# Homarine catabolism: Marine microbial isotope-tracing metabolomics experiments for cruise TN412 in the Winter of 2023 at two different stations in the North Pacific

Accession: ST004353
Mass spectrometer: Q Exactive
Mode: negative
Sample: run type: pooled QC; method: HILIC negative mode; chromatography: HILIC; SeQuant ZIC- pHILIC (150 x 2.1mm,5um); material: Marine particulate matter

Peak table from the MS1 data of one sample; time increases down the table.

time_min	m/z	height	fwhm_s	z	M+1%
12.21	182.955	5.0e4	55	-	-
12.22	246.930	1.6e5	53	-	-
12.22	211.912	5.5e4	23	-	-
12.24	238.949	1.0e5	38	-	-
12.24	236.915	6.9e4	7	-	-
12.27	146.045	1.3e5	10	-	-
12.27	61.027	7.3e4	26	-	-
12.27	304.921	7.3e4	35	-	-
12.27	198.956	5.9e4	52	-	-
12.27	88.039	5.5e4	13	-	-
12.27	218.068	4.9e4	32	-	-
12.28	117.020	1.6e5	5	-	-
12.28	144.019	4.8e4	9	-	-
12.31	170.046	6.7e4	28	-	-
12.31	214.933	5.4e4	51	-	-
12.33	346.056	1.3e5	10	-	-
12.33	137.940	4.8e4	26	-	-
12.36	104.034	1.4e5	10	-	-
12.38	107.060	5.2e4	25	-	-
12.39	160.070	6.6e4	10	-	-
12.39	149.082	6.2e4	6	-	-
12.39	230.068	4.7e4	9	-	-
12.41	61.036	8.0e4	16	-	-
12.41	256.911	5.8e4	36	-	-
12.41	123.067	5.7e4	32	-	-
12.43	168.077	5.6e4	30	-	-
12.43	168.041	5.1e4	11	-	-
12.44	218.068	6.0e4	10	-	-
12.46	214.048	4.6e5	10	1	10
12.46	74.024	3.8e5	16	-	-
12.49	135.019	7.4e4	14	-	-
12.49	207.088	6.3e4	49	-	-
12.49	190.062	4.8e4	19	-	-
12.50	61.017	2.9e5	3	-	-
12.52	96.019	5.3e4	25	-	-
12.55	213.074	1.6e5	14	-	-
12.55	61.004	6.5e4	25	-	-
12.56	291.990	7.1e4	13	-	-
12.56	272.054	7.0e4	7	-	-
12.56	103.029	5.2e4	51	-	-
12.58	219.088	5.9e4	22	-	-
12.58	163.070	5.1e4	11	-	-
12.60	174.041	5.5e4	15	-	-
12.61	186.025	2.1e5	11	-	-
12.61	202.003	1.3e5	9	-	-
12.61	61.998	1.2e5	182	-	-
12.61	215.068	5.2e4	38	-	-
12.61	182.057	5.1e4	7	-	-
12.63	168.027	4.7e5	11	1	8
12.63	151.062	4.3e5	9	-	-
12.63	147.042	3.5e5	9	1	14
12.63	149.055	1.0e5	11	-	-
12.63	115.014	7.2e4	69	-	-
12.63	237.124	6.2e4	91	-	-
12.63	106.068	5.7e4	5	-	-
12.63	69.016	5.2e4	15	-	-
12.63	192.077	5.0e4	21	-	-
12.64	93.008	5.5e5	61	-	-
12.64	76.987	4.8e5	5	-	-
12.64	116.024	3.2e5	43	-	-
12.64	152.059	3.1e5	8	-	-
12.64	104.024	1.8e5	6	-	-
12.64	73.016	1.7e5	6	-	-
12.64	95.060	1.1e5	34	-	-
12.64	226.018	9.9e4	12	-	-
12.64	112.039	9.9e4	12	-	-
12.64	211.073	9.0e4	18	-	-
12.64	61.027	7.9e4	25	-	-
12.64	188.023	6.7e4	8	-	-
12.64	125.071	6.7e4	56	-	-
12.64	112.051	5.9e4	35	-	-
12.64	109.051	5.7e4	11	-	-
12.64	134.047	5.0e4	25	-	-
12.64	153.030	4.9e4	8	-	-
12.64	107.060	4.8e4	12	-	-
12.66	208.020	9.4e4	13	-	-
12.66	131.082	4.9e4	7	-	-
12.66	103.052	4.8e4	8	-	-
12.69	226.073	6.2e4	63	-	-
12.69	165.041	5.8e4	28	-	-
12.70	117.928	5.6e4	92	-	-
12.70	187.081	5.2e4	11	-	-
12.70	149.082	5.0e4	20	-	-
12.70	194.996	4.9e4	8	-	-
12.72	205.073	9.7e4	15	-	-
12.72	121.028	9.3e4	12	-	-
12.72	217.073	6.1e4	63	-	-
12.73	110.035	3.2e5	6	-	-
12.75	339.025	6.6e4	11	-	-
12.76	361.007	5.1e4	6	-	-
12.78	61.017	4.4e5	7	-	-
12.78	339.037	1.6e5	9	-	-
12.78	181.014	7.4e4	11	-	-
12.78	78.958	6.1e4	18	-	-
12.79	160.062	2.0e5	15	-	-
12.79	122.071	1.1e5	25	-	-
12.79	218.105	8.3e4	40	-	-
12.79	123.067	8.2e4	32	-	-
12.79	223.073	6.1e4	30	-	-
12.79	155.045	5.4e4	6	-	-
12.79	99.055	5.2e4	43	-	-
12.81	216.089	2.0e5	52	-	-
12.81	191.093	1.6e5	9	-	-
12.81	76.003	1.3e5	23	-	-
12.81	143.035	1.0e5	62	-	-
12.81	229.084	7.8e4	59	-	-
12.81	141.066	7.7e4	18	-	-
12.82	159.030	1.2e5	9	-	-
12.82	72.008	9.8e4	23	-	-
12.82	151.070	4.7e4	16	-	-
12.84	187.062	2.7e5	59	-	-
12.84	198.078	2.5e5	61	-	-
12.84	94.029	2.1e5	46	-	-
12.84	133.059	1.7e5	37	-	-
12.84	193.072	1.6e5	26	-	-
12.84	120.019	1.6e5	46	-	-
12.84	117.020	1.5e5	18	-	-
12.84	108.039	1.5e5	42	-	-
12.84	178.061	1.4e5	26	-	-
12.84	164.082	1.3e5	59	-	-
12.84	96.008	1.3e5	47	-	-
12.84	137.046	1.2e5	7	-	-
12.84	154.061	1.1e5	29	-	-
12.84	151.050	1.0e5	18	-	-
12.84	146.054	9.7e4	29	-	-
12.84	180.077	9.2e4	10	-	-
12.84	237.089	8.0e4	17	-	-
12.84	190.062	6.5e4	33	-	-
12.84	112.051	6.1e4	40	-	-
12.84	108.032	5.5e4	25	-	-
12.84	160.087	5.5e4	8	-	-
12.84	176.065	5.4e4	18	-	-
12.84	85.003	5.4e4	7	-	-
12.84	139.061	5.2e4	37	-	-
12.84	64.018	4.9e4	8	-	-
12.86	61.017	2.4e5	12	-	-
12.86	225.089	1.4e5	44	-	-
12.86	224.094	6.5e4	32	-	-
12.86	215.009	6.0e4	75	-	-
12.87	213.074	1.4e5	4	-	-
12.89	132.029	5.3e5	11	1	6
12.90	199.062	8.2e4	36	-	-
12.90	93.019	6.6e4	11	-	-
12.92	154.011	7.6e4	8	-	-
12.92	172.010	6.7e4	7	-	-
12.93	88.039	8.1e4	18	-	-
12.98	61.027	9.6e4	24	-	-
12.98	141.965	5.6e4	120	-	-
12.99	210.059	7.6e4	114	-	-
12.99	119.048	7.0e4	18	-	-
12.99	129.030	6.3e4	35	-	-
12.99	164.057	5.8e4	22	-	-
12.99	129.045	4.9e4	35	-	-
13.01	147.067	5.6e5	46	-	-
13.01	65.997	5.5e5	34	-	-
13.01	175.062	5.2e5	37	-	-
13.01	162.066	5.1e5	44	-	-
13.01	111.055	4.7e5	38	-	-
13.01	108.019	4.5e5	22	-	-
13.01	121.040	4.4e5	44	-	-
13.01	138.066	4.1e5	52	-	-
13.01	86.024	4.0e5	51	-	-
13.01	177.077	4.0e5	37	-	-
13.01	186.078	3.9e5	75	1	13
13.01	116.024	3.8e5	11	-	-
13.01	189.078	3.7e5	59	-	-
13.01	173.082	3.6e5	7	-	-
13.01	97.040	3.6e5	64	-	-
13.01	160.051	3.6e5	21	-	-
13.01	172.062	3.5e5	36	-	-
13.01	144.056	3.5e5	44	-	-
13.01	96.056	3.3e5	58	-	-
13.01	69.008	3.3e5	31	-	-
13.01	67.029	3.2e5	38	-	-
13.01	89.013	2.9e5	78	-	-
13.01	133.040	2.9e5	27	1	11
13.01	161.046	2.8e5	52	-	-
13.01	119.024	2.8e5	59	-	-
13.01	146.035	2.7e5	36	-	-
13.01	111.019	2.7e5	22	-	-
13.01	134.071	2.6e5	53	-	-
13.01	137.035	2.5e5	60	-	-
13.01	202.073	2.5e5	36	-	-
13.01	108.056	2.5e5	12	-	-
13.01	173.046	2.4e5	38	-	-
13.01	190.073	2.3e5	39	-	-
13.01	135.055	2.2e5	59	-	-
13.01	119.060	2.0e5	61	-	-
13.01	135.067	2.0e5	23	-	-
13.01	165.077	2.0e5	8	-	-
13.01	164.046	2.0e5	8	-	-
13.01	201.078	1.9e5	32	-	-
13.01	113.034	1.8e5	11	-	-
13.01	185.083	1.8e5	25	-	-
13.01	140.046	1.8e5	38	-	-
13.01	156.056	1.7e5	15	-	-
13.01	139.050	1.6e5	29	-	-
13.01	115.029	1.6e5	43	-	-
13.01	79.029	1.6e5	21	-	-
13.01	142.040	1.6e5	35	-	-
